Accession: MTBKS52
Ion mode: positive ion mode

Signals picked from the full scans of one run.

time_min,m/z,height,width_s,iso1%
0.07,186.959,2.3e1,3,-
0.14,139.984,9.7e0,3,-
0.16,142.965,1.2e1,4,-
0.18,135.946,1.4e1,3,-
0.18,154.998,1.0e1,4,-
0.19,111.030,7.6e0,3,-
0.21,163.939,1.0e1,4,-
0.24,118.947,1.4e1,4,-
0.24,258.878,1.2e1,11,-
0.25,102.090,1.5e1,13,-
0.25,112.961,1.2e1,4,-
0.26,158.959,6.4e1,10,-
0.30,130.967,3.8e1,29,-
0.30,114.972,9.0e0,9,-
0.30,146.940,8.1e0,6,-
0.32,117.935,2.7e1,11,-
0.32,135.945,2.3e1,9,-
0.32,186.958,2.3e1,8,-
0.33,102.094,1.6e1,7,-
0.35,145.932,2.6e1,10,-
0.41,112.956,1.2e1,10,-
0.42,158.959,5.6e1,6,20
0.44,113.965,5.0e1,16,-
0.46,102.091,1.8e1,18,-
0.48,114.969,1.1e1,6,-
0.49,143.958,2.1e1,12,-
0.50,111.025,7.9e0,5,-
0.52,186.956,2.1e1,5,-
0.52,107.953,1.2e1,6,-
0.52,112.957,9.1e0,5,-
0.58,158.963,6.1e1,9,-
0.59,145.932,2.5e1,6,-
0.59,158.005,9.1e0,4,-
0.60,154.997,1.4e1,5,-
0.62,142.959,1.1e1,5,-
0.63,128.955,2.6e1,3,-
0.63,186.956,2.2e1,6,-
0.65,130.969,2.6e1,4,-
0.69,146.166,3.1e1,4,-
0.69,124.044,8.0e0,4,-
0.70,643.867,5.8e1,3,-
0.70,269.947,4.9e1,3,-
0.70,100.025,4.8e1,5,-
0.70,525.907,4.4e1,4,-
0.70,105.005,3.5e1,3,-
0.70,297.941,2.7e1,3,-
0.70,256.943,2.7e1,5,-
0.70,115.989,2.4e1,3,-
0.70,110.263,1.8e1,2,-
0.70,227.985,1.7e1,2,-
0.70,127.028,1.5e1,4,-
0.71,411.920,4.3e1,3,-
0.71,226.986,3.5e1,3,-
0.71,450.898,3.2e1,3,-
0.71,170.066,3.1e1,4,-
0.71,443.869,2.9e1,3,-
0.71,556.857,2.7e1,4,-
0.71,131.045,1.5e1,4,-
0.72,201.972,6.3e1,3,-
0.72,243.018,5.0e1,4,-
0.72,152.038,2.2e1,4,-
0.72,529.871,2.1e1,3,-
0.72,497.896,1.8e1,4,-
0.72,328.895,1.7e1,3,-
0.72,102.023,1.2e1,4,-
0.73,255.941,5.1e1,3,-
0.73,151.949,1.8e1,3,-
0.74,107.960,9.1e0,4,-
0.75,102.055,3.0e1,2,-
0.76,223.023,4.9e1,2,-
0.77,996.538,4.3e1,4,-
0.77,1184.472,3.7e1,4,-
0.77,913.564,3.5e1,3,-
0.78,276.871,6.3e1,3,-
0.78,956.540,5.2e1,3,-
0.78,762.669,5.1e1,2,-
0.78,1100.495,3.9e1,3,-
0.79,1452.311,5.6e1,3,-
0.79,999.521,4.9e1,3,-
0.79,530.748,4.7e1,2,-
0.79,1376.348,4.5e1,2,-
0.79,1336.369,4.4e1,2,-
0.85,120.065,4.4e1,3,-
0.85,287.129,1.5e1,3,-
0.85,149.063,4.7e1,3,-
0.85,105.109,3.2e1,4,-
0.86,177.062,5.8e1,3,-
0.87,203.052,4.4e1,4,-
0.87,202.950,1.9e1,4,-
0.93,129.019,1.8e1,4,-
0.93,104.071,1.5e1,3,-
0.94,109.028,4.9e1,3,-
0.94,115.039,4.4e1,3,-
0.94,713.194,4.2e1,2,-
0.94,1054.320,3.6e1,2,-
0.94,370.077,2.4e1,2,-
0.94,1467.445,1.7e1,2,-
0.95,475.177,6.1e1,4,-
0.95,525.163,6.0e1,4,-
0.95,152.055,5.2e1,2,-
0.95,255.100,4.2e1,3,-
0.96,112.048,4.1e1,3,-
0.96,157.012,3.1e1,4,-
0.96,859.114,5.6e1,4,-
0.96,874.100,2.3e1,2,-
0.96,487.041,1.6e1,4,-
0.97,293.064,3.2e1,3,-
0.97,531.064,3.1e1,4,-
0.97,860.104,1.9e1,4,-
0.97,102.056,1.3e1,4,-
0.98,433.022,1.6e1,3,-
0.99,518.998,2.7e1,4,-
0.99,499.111,2.4e1,4,-
1.00,277.967,5.4e1,3,-
1.00,174.888,2.0e1,5,-
1.01,463.056,1.2e1,5,-
1.01,175.116,1.4e1,6,-
1.03,397.040,1.9e1,5,-
1.03,116.035,8.1e0,9,-
1.04,277.032,6.3e1,5,-
1.04,113.965,1.9e1,5,-
1.04,102.052,1.3e1,7,-
1.05,277.028,5.8e1,6,-
1.05,333.961,1.2e1,4,-
1.05,129.020,1.1e1,6,-
1.06,175.120,1.8e1,3,-
1.06,233.983,1.5e1,7,-
1.07,265.013,1.6e1,5,-
1.07,247.039,3.4e1,7,-
1.08,264.023,2.1e1,5,-
1.09,382.087,3.9e1,5,-
1.09,141.954,1.6e1,6,-
1.10,157.013,3.2e1,5,-
1.10,321.964,2.2e1,5,-
1.10,322.077,8.1e0,4,-
1.11,143.033,1.3e1,3,-
1.12,231.962,1.4e1,3,-
1.12,130.053,3.7e1,7,-
1.12,143.961,1.2e1,5,-
1.12,115.043,1.1e1,4,-
1.13,189.039,1.7e1,3,-
1.13,334.963,1.4e1,3,-
1.13,102.094,1.3e1,2,-
1.13,285.902,1.0e1,4,-
1.15,277.109,1.0e1,4,-
1.17,115.039,1.8e1,4,-
1.17,102.057,1.2e1,5,-
1.17,322.086,9.1e0,4,-
1.18,276.115,5.1e1,6,-
1.18,130.966,1.3e1,3,-
1.18,123.047,7.3e0,4,-
1.18,362.998,1.3e1,5,-
1.22,128.950,2.0e1,8,-
1.22,143.032,1.4e1,3,-
1.22,138.053,1.1e1,6,-
1.23,157.016,2.3e1,7,-
1.23,133.061,8.5e0,5,-
1.23,147.074,1.9e1,4,-
1.23,514.119,1.5e1,3,-
1.24,116.033,7.7e0,2,-
1.25,158.961,2.7e1,5,-
1.26,242.989,2.5e1,5,-
1.26,305.983,1.5e1,3,-
1.26,115.042,1.5e1,3,-
1.26,128.070,1.4e1,3,-
1.27,174.076,2.1e1,4,-
1.28,152.056,4.0e1,3,-
1.28,129.017,1.5e1,6,-
1.29,396.041,1.0e1,3,-
1.29,322.082,7.8e0,5,-
1.29,136.060,1.1e1,6,-
1.30,147.082,1.7e1,4,-
1.30,130.085,1.6e1,3,-
1.31,217.131,5.8e1,2,-
1.31,115.038,2.2e1,8,-
1.31,261.056,2.2e1,3,-
1.31,189.040,1.9e1,6,-
1.31,203.050,1.4e1,5,-
1.31,109.026,8.6e0,3,-
1.32,130.969,1.8e1,8,-
1.32,101.026,1.4e1,7,-
1.33,169.009,5.2e1,6,-
1.33,125.027,2.2e1,5,-
1.33,185.953,1.0e1,4,-
1.34,147.078,8.1e0,6,-
1.34,123.012,7.1e0,3,-
1.35,143.034,2.8e1,9,-
1.35,128.951,2.1e1,8,-
1.36,141.962,4.1e1,8,-
1.36,113.026,1.8e1,3,-
1.38,158.962,3.3e1,9,-
1.38,130.965,2.1e1,7,-
1.38,130.048,1.5e1,5,-
1.39,189.036,2.6e1,8,-
1.40,277.034,2.8e1,5,-
1.40,123.057,1.2e1,3,-
1.41,145.961,8.8e0,4,-
1.42,358.957,7.1e0,6,-
1.43,104.054,2.9e1,4,-
1.43,113.963,2.4e1,6,-
1.45,308.089,1.1e1,5,-
1.45,130.964,1.5e1,3,-
1.45,118.086,1.2e1,5,-
1.47,222.058,5.9e1,5,-
1.47,227.018,4.6e1,4,-
1.49,405.987,5.0e1,4,-
1.50,111.008,5.2e1,5,-
1.50,147.026,3.3e1,4,-
1.50,673.176,3.1e1,3,-
1.50,102.091,1.7e1,13,-
1.50,406.997,1.7e1,3,-
1.51,157.012,6.3e1,5,-
1.51,175.020,3.5e1,4,-
1.51,263.960,3.0e1,5,-
1.51,187.102,1.8e1,4,-
1.51,248.041,1.4e1,3,-
1.51,215.018,3.6e1,3,-
1.51,230.990,2.9e1,4,-
1.51,115.041,1.2e1,6,-
1.52,173.960,8.0e0,6,-
1.53,201.960,3.2e1,4,-
1.53,229.156,3.2e1,6,-
1.55,130.963,3.3e1,10,-
1.55,188.091,2.0e1,3,-
1.56,175.111,1.1e1,5,-
1.56,158.964,3.4e1,2,-
1.56,117.939,1.4e1,4,-
1.56,114.971,1.1e1,3,-
1.58,153.042,1.4e1,5,-
1.59,170.075,9.6e0,4,-
1.60,130.049,4.5e1,6,-
1.60,143.958,1.8e1,5,-
1.62,211.974,1.3e1,4,-
1.62,307.075,1.1e1,5,-
1.62,145.959,9.1e0,4,-
1.63,113.968,3.3e1,5,-
1.63,211.967,1.7e1,5,-
1.63,170.079,9.1e0,4,-
1.63,261.063,9.1e0,5,-
1.63,107.952,8.1e0,5,-
1.64,292.131,1.0e1,6,-
1.66,141.962,5.4e1,7,-
1.66,129.020,1.3e1,5,-
1.67,145.926,1.5e1,4,-
1.67,124.047,1.2e1,5,-
1.67,102.090,1.6e1,2,-
1.68,130.969,3.0e1,8,-
1.68,128.950,2.9e1,5,-
1.68,121.066,1.5e1,6,-
1.68,104.104,1.0e1,6,-
1.70,111.028,1.2e1,2,-
1.71,643.164,1.5e1,3,-
1.72,330.053,1.3e1,4,-
1.74,158.959,3.9e1,6,-
1.75,118.944,9.1e0,8,-
1.75,114.970,9.1e0,6,-
1.78,102.091,1.3e1,8,-
1.78,141.959,5.7e1,38,-
1.78,143.956,1.5e1,7,-
1.79,117.935,2.0e1,11,-
1.80,643.169,5.2e1,5,-
1.80,130.050,4.3e1,13,-
1.80,157.026,1.3e1,5,-
1.80,190.069,1.3e1,4,-
1.80,172.060,7.1e0,4,-
1.82,514.132,3.2e1,3,-
1.82,129.018,7.7e0,6,-
1.83,158.962,4.5e1,16,-
1.83,114.973,1.0e1,4,-
1.84,186.973,1.0e1,4,-
1.84,229.156,3.0e1,9,-
1.84,115.038,1.2e1,3,-
1.84,145.048,8.1e0,4,-
1.85,186.946,1.0e1,3,-
1.86,123.045,6.2e1,5,-
1.86,205.115,1.6e1,4,-
1.86,114.965,8.1e0,5,-
1.87,484.122,5.1e1,3,34
1.87,308.084,4.4e1,4,-
1.87,137.074,2.3e1,3,-
1.87,538.117,2.2e1,5,-
1.87,298.561,1.8e1,4,-
1.87,667.063,1.3e1,2,-
1.87,145.956,1.2e1,4,-
1.88,355.081,3.2e1,5,-
1.88,450.189,1.4e1,2,-
1.89,407.999,3.5e1,2,-
1.89,219.135,2.6e1,3,-
1.89,409.075,1.2e1,5,-
1.89,152.056,4.6e1,4,-
1.91,128.955,2.7e1,4,-
1.91,102.089,1.2e1,6,-
1.92,170.045,4.3e1,3,-
1.92,143.961,1.0e1,5,-
1.93,130.969,3.1e1,11,-
1.93,158.000,9.6e0,6,-
1.95,114.970,1.1e1,5,-
1.96,133.106,3.7e1,3,-
1.97,588.112,3.2e1,4,-
1.97,411.009,1.7e1,4,-
1.97,117.933,1.2e1,3,-
1.97,261.166,7.1e0,3,-
1.98,121.062,2.8e1,4,-
1.99,241.153,2.9e1,5,-
1.99,247.132,2.6e1,3,-
2.00,102.091,1.8e1,2,-
2.01,158.959,4.7e1,3,-
2.02,145.928,1.5e1,3,-
2.02,780.312,1.2e1,4,-
2.02,169.011,7.1e0,4,-
2.04,258.144,2.3e1,3,-
2.04,447.196,1.0e1,3,-
2.05,133.106,4.9e1,4,-
2.07,113.961,4.7e1,3,-
2.07,186.959,2.1e1,4,-
2.08,128.952,3.7e1,27,-
2.10,158.960,5.8e1,5,-
2.11,115.968,9.1e0,6,-
2.14,158.002,1.8e1,7,-
2.16,478.095,2.7e1,3,-
2.16,322.078,9.1e0,8,-
2.16,130.968,4.0e1,14,-
2.19,102.093,2.1e1,5,-
2.20,241.151,9.1e0,4,-
2.22,268.105,2.2e1,4,-
2.22,114.970,1.4e1,5,-
2.24,154.998,1.5e1,10,-
2.24,145.928,1.2e1,5,-
2.28,102.089,1.4e1,7,-
2.30,538.127,4.5e1,2,-
2.33,112.964,1.1e1,5,-
2.36,348.172,1.0e1,3,-
2.37,130.964,3.0e1,4,-
2.37,169.982,7.1e0,5,-
2.38,186.958,3.0e1,6,-
2.38,100.504,8.1e0,5,-
2.38,217.153,3.0e1,3,-
2.40,130.966,4.7e1,8,-
2.40,128.948,3.9e1,11,-
2.40,102.092,1.9e1,11,-
2.40,114.972,1.3e1,12,-
2.40,130.006,7.1e0,8,-
2.42,115.967,1.4e1,4,-
2.43,111.021,2.0e1,15,-
2.43,111.988,8.1e0,6,-
2.44,151.035,8.1e0,3,-
2.46,247.128,5.4e1,3,-
2.46,154.996,1.2e1,4,-
2.47,202.954,8.1e0,3,-
2.49,116.071,1.3e1,4,-
2.49,100.507,7.1e0,2,-
2.49,142.964,8.1e0,3,-
2.53,110.016,8.1e0,16,-
2.54,149.062,2.9e1,4,-
2.55,131.050,5.0e1,3,-
2.55,103.053,1.9e1,3,-
2.55,745.393,9.4e0,3,-
2.56,154.993,1.7e1,5,-
2.57,139.024,7.1e0,5,-
2.58,186.959,2.8e1,5,-
2.59,137.060,1.8e1,4,-
2.60,112.958,9.1e0,5,-
2.60,141.959,5.3e1,23,-
2.60,311.111,1.6e1,5,-
2.61,368.094,4.2e1,3,-
2.62,186.954,2.2e1,4,-
2.64,384.120,4.7e1,3,-
2.65,203.135,4.0e1,3,-
2.66,195.123,1.9e1,4,-
2.66,227.107,1.6e1,4,-
2.66,120.078,1.1e1,5,-
2.68,115.966,1.1e1,7,-
2.69,102.091,2.3e1,6,-
2.69,112.965,1.1e1,4,-
2.69,182.983,9.1e0,4,-
2.71,308.092,2.2e1,3,-
2.71,111.986,1.0e1,6,-
2.71,404.149,3.3e1,4,-
2.72,290.174,1.1e1,4,-
2.72,132.102,8.1e0,4,-
2.72,117.937,7.9e0,3,-
2.75,158.079,1.1e1,5,-
2.76,100.505,8.1e0,3,-
2.77,130.967,4.7e1,21,-
2.77,158.005,1.7e1,6,-
2.77,155.001,1.4e1,3,-
2.77,274.181,1.3e1,3,-
2.78,112.959,1.2e1,7,-
2.82,102.091,1.5e1,10,-
2.82,182.978,1.3e1,6,-
2.83,117.931,9.1e0,8,-
2.84,128.951,4.4e1,14,-
2.84,114.972,1.9e1,4,-
2.85,233.150,5.1e1,2,-
2.86,259.042,1.5e1,3,-
2.88,145.930,1.0e1,3,-
2.89,231.173,3.2e1,3,-
2.89,171.986,8.1e0,8,-
2.93,475.177,4.8e1,3,-
2.93,135.106,2.2e1,4,-
